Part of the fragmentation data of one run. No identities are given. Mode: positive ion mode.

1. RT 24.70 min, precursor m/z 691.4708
- main peaks (above 15% of base peak): 691.4695
- other peaks (below 15%): 226.9526 656.4479

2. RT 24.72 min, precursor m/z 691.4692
- main peaks (above 15% of base peak): 691.4700
- other peaks (below 15%): 226.9521 307.2654 309.2805 656.4495 656.9490

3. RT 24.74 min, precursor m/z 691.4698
- main peaks (above 15% of base peak): 691.4702
- other peaks (below 15%): 81.0703 226.9525 307.2654 308.2693 309.2804

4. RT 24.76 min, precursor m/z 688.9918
- main peaks (above 15% of base peak): 226.9534 307.2645 308.2677 309.2808 310.2839 687.4683

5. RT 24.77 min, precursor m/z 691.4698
- main peaks (above 15% of base peak): 691.4701
- other peaks (below 15%): 226.9530 307.2644 308.2672 309.2808 310.2835

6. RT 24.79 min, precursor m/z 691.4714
- main peaks (above 15% of base peak): 691.4701
- other peaks (below 15%): 95.0860 226.9527 307.2650 309.2800 310.2856

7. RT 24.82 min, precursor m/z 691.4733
- main peaks (above 15% of base peak): 691.4704
- other peaks (below 15%): 81.0703 226.9524 307.2656 308.2680 309.2798 310.2822

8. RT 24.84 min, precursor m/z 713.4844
- main peaks (above 15% of base peak): 713.4835
- other peaks (below 15%): 90.9770 129.9884 226.9527 265.9635 309.2806

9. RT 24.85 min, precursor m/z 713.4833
- main peaks (above 15% of base peak): 713.4842
- other peaks (below 15%): 90.9777 226.9523 265.9643 307.2641 309.2809

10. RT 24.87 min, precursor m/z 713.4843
- main peaks (above 15% of base peak): 713.4836
- other peaks (below 15%): 129.9884 226.9531 265.9648 307.2645 309.2804 310.2834

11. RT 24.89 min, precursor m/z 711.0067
- main peaks (above 15% of base peak): 90.9772 226.9538 265.9646 307.2656 309.2796 310.2861

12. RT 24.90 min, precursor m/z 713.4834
- main peaks (above 15% of base peak): 713.4838
- other peaks (below 15%): 226.9528 265.9644 304.9748 307.2646 309.2797 310.2845

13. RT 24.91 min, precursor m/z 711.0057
- main peaks (above 15% of base peak): 129.9883 226.9532 265.9641 307.2644 309.2800 310.2847 709.4811

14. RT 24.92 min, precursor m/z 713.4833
- main peaks (above 15% of base peak): 713.4831
- other peaks (below 15%): 90.9771 226.9529 265.9636 307.2652 308.2682 309.2799 310.2834

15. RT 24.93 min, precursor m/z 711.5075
- main peaks (above 15% of base peak): 129.9880 226.9521 265.9635 307.2643 308.2679 309.2803 310.2830 709.4753 709.9810

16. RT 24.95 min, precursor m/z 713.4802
- main peaks (above 15% of base peak): 713.4832
- other peaks (below 15%): 129.9879 226.9519 265.9642 307.2645 309.2795 310.2822

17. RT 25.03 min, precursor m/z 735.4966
- main peaks (above 15% of base peak): 735.4965
- other peaks (below 15%): 307.2642 309.2800 733.5611

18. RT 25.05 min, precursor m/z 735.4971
- main peaks (above 15% of base peak): 735.4966
- other peaks (below 15%): 226.9529 307.2652 309.2805 733.5607

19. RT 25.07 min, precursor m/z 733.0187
- main peaks (above 15% of base peak): 307.2652 309.2811 733.0162

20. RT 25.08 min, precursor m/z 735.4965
- main peaks (above 15% of base peak): 735.4966
- other peaks (below 15%): 226.9536 307.2646 309.2798 733.5598

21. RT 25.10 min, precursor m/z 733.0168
- main peaks (above 15% of base peak): 307.2647 309.2798 731.4934

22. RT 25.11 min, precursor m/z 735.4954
- main peaks (above 15% of base peak): 735.4974
- other peaks (below 15%): 226.9538 307.2653 309.2803 733.5618

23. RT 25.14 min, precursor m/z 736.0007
- main peaks (above 15% of base peak): 735.9982
- other peaks (below 15%): 226.9521 733.5599

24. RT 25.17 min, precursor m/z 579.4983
- main peaks (above 15% of base peak): 579.4982
- other peaks (below 15%): 265.9627 577.4216

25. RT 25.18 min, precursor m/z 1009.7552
- main peaks (above 15% of base peak): 1009.7564
- other peaks (below 15%): 226.9536

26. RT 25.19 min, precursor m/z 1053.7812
- main peaks (above 15% of base peak): 1053.7814
- other peaks (below 15%): 226.9533 771.5228

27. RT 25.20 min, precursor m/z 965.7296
- main peaks (above 15% of base peak): 965.7276

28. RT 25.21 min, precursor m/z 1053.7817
- main peaks (above 15% of base peak): 1053.7815
- other peaks (below 15%): 226.9531 771.5226 772.5273

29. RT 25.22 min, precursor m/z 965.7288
- main peaks (above 15% of base peak): 965.7280

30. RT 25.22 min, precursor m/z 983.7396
- main peaks (above 15% of base peak): 983.7390
- other peaks (below 15%): 90.9775 226.9519 981.7009

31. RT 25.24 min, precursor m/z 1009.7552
- main peaks (above 15% of base peak): 1009.7565
- other peaks (below 15%): 727.5037

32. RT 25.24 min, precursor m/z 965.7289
- main peaks (above 15% of base peak): 965.7301
- other peaks (below 15%): 683.4760

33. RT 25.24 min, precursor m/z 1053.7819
- main peaks (above 15% of base peak): 1053.7821
- other peaks (below 15%): 226.9539 771.5256 772.5289 843.5448

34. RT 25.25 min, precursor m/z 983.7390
- main peaks (above 15% of base peak): 983.7407
- other peaks (below 15%): 226.9528 981.7054

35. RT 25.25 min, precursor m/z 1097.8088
- main peaks (above 15% of base peak): 1097.8074
- other peaks (below 15%): 815.5508

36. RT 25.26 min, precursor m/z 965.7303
- main peaks (above 15% of base peak): 965.7293
- other peaks (below 15%): 683.4725

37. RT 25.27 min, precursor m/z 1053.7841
- main peaks (above 15% of base peak): 1053.7825
- other peaks (below 15%): 771.5264 772.5297 843.5456

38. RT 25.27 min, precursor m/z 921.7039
- main peaks (above 15% of base peak): 921.7027
- other peaks (below 15%): 226.9531

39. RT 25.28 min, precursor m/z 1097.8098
- main peaks (above 15% of base peak): 1097.8071
- other peaks (below 15%): 815.5497 816.5487

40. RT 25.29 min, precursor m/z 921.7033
- main peaks (above 15% of base peak): 921.7036
- other peaks (below 15%): 226.9514

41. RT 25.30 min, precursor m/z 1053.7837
- main peaks (above 15% of base peak): 1053.7822
- other peaks (below 15%): 226.9520 771.5252 772.5276

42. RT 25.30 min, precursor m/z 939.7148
- main peaks (above 15% of base peak): 939.7131
- other peaks (below 15%): 937.6795

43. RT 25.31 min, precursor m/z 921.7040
- main peaks (above 15% of base peak): 921.7037
- other peaks (below 15%): 226.9524

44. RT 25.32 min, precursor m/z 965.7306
- main peaks (above 15% of base peak): 965.7303
- other peaks (below 15%): 683.4742

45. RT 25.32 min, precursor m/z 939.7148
- main peaks (above 15% of base peak): 939.7137
- other peaks (below 15%): 937.6801

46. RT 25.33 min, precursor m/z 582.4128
- main peaks (above 15% of base peak): 582.4127

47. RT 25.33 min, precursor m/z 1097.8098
- main peaks (above 15% of base peak): 1097.8087
- other peaks (below 15%): 815.5510

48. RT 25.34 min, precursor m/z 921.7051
- main peaks (above 15% of base peak): 921.7042
- other peaks (below 15%): 226.9528 639.4460

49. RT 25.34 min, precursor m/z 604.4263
- main peaks (above 15% of base peak): 604.4255
- other peaks (below 15%): 85.9983 90.9773 129.9889 226.9529 265.9637

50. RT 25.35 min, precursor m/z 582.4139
- main peaks (above 15% of base peak): 582.4133

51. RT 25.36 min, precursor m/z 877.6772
- main peaks (above 15% of base peak): 877.6768
- other peaks (below 15%): 90.9771 226.9529 265.9645 362.9288 469.9278

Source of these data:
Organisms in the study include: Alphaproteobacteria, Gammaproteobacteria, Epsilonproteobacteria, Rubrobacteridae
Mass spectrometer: maXis
Method: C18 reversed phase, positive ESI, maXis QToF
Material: bacterial cells
Extract: acetone extract of biomass
Study: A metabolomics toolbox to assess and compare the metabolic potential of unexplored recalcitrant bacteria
